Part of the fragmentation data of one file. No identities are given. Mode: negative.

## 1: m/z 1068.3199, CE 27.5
m/e = 115.0555 161.0610 187.0400 187.8887 190.8069 203.0562 205.0505 229.8075 230.0026 275.9192 464.3885 469.1300 473.0789 473.1455 474.1464 515.1539 727.5128 737.2284 738.2292 948.7252 970.2386 1068.3341
int = 264 128 543 41 38 43 46 37 53 40 44 47 61 754 89 64 51 1000 100 43 46 85

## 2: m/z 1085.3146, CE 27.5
m/e = 211.0398 227.0349 255.0298 256.0359 269.0455 283.0248 284.0325 285.0401 429.0825 489.1038 490.1073
int = 21 390 595 53 45 71 594 395 79 1000 64

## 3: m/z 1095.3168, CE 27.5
m/e = 88.9881 115.0554 187.0399 473.1461 737.2288
int = 1000 43 65 38 42

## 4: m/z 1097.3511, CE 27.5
m/e = 117.0346 121.0296 161.0244 163.0400 239.0714 269.0452 281.0453 283.0610 284.0645 293.0456 295.0608 311.0560 312.0596 323.0558 341.0663 431.0980 432.1015
int = 69 21 33 24 20 31 48 490 25 20 27 776 45 53 144 1000 72

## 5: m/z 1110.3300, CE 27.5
m/e = 115.0554 144.0284 151.0538 161.0604 187.0401 230.8121 459.0323 473.1449 656.6323 737.2246 779.2449 780.2356 1033.7405 1060.0260
int = 310 99 98 247 503 95 115 838 122 131 1000 118 113 132

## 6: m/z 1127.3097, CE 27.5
m/e = 107.0139 151.0037 178.9986 227.0350 243.0297 255.0298 271.0247 272.0295 300.0274 301.0346 625.1406 626.1444
int = 21 78 45 20 65 168 370 25 678 243 1000 95

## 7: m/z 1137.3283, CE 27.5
m/e = 88.9881 115.0554 187.0401 473.1453
int = 1000 23 29 21

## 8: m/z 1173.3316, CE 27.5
m/e = 107.0138 119.0503 125.0245 151.0038 163.0037 165.0193 193.0141 227.0349 255.0298 256.0359 271.0613 284.0326 285.0390 313.0716 343.0822 433.1133 739.2090 740.2115
int = 21 75 25 46 20 20 52 238 452 41 22 661 117 141 40 96 1000 115

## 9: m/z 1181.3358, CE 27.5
m/e = 151.0038 211.0399 227.0349 229.0505 255.0297 256.0357 257.0454 283.0248 284.0325 285.0402 286.0439 327.0507 593.1508 594.1544 661.1400 755.2029 797.2140 798.2186 823.1945
int = 26 20 218 56 449 43 36 153 428 690 37 25 1000 97 26 21 158 20 23

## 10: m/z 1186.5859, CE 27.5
m/e = 85.0294 101.0243 113.0244 115.0552 161.0609 187.0403 241.0501 256.0732 271.0970 473.1433 579.2079 580.2110 599.2912 1123.5902 1124.5929 1186.5873
int = 27 45 32 42 31 46 29 41 39 21 27 28 35 1000 202 458

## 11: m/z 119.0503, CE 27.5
m/e = 69.4644 93.0347 119.0503
int = 67 66 1000

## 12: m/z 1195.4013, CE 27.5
m/e = 213.0556 241.0506 255.0661 256.0741 257.0771 271.0974 272.1009 433.1501 579.2080 580.2115
int = 77 227 56 475 24 437 22 27 1000 94

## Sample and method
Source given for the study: Arundina graminifolia
MS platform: Q Exactive
Study: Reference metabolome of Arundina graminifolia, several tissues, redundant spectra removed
